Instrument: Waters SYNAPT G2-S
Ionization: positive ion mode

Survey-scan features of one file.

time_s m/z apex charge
287 129.069 1.1e3 -
287 154.966 9.0e2 -
287 123.117 4.8e2 -
290 479.116 1.6e3 -
290 279.121 8.6e2 -
290 474.243 7.7e2 -
290 477.249 7.2e2 -
290 237.935 7.1e2 -
290 196.912 4.4e2 -
294 163.075 2.4e3 -
294 165.090 2.2e3 -
294 229.086 2.1e3 -
294 191.142 2.1e3 -
294 407.166 1.7e3 -
294 405.113 7.1e2 -
298 429.176 1.2e3 -
298 120.081 1.1e3 -
298 144.992 9.7e2 -
298 281.171 9.0e2 -
298 142.966 7.7e2 -
298 194.118 7.7e2 -
298 278.101 5.1e2 -
298 249.112 4.1e2 -
298 156.042 4.1e2 -
302 457.203 3.0e3 -
302 151.075 3.0e3 -
302 265.142 2.7e3 -
302 223.169 1.6e3 -
302 268.909 1.3e3 -
302 295.163 1.0e3 -
302 327.166 7.8e2 -
302 471.182 4.6e2 -
302 179.065 4.3e2 -
307 209.116 2.9e3 -
307 177.055 2.0e3 -
307 289.102 1.8e3 -
307 245.117 1.5e3 -
307 476.250 1.5e3 -
307 153.018 1.5e3 -
307 112.956 1.1e3 -
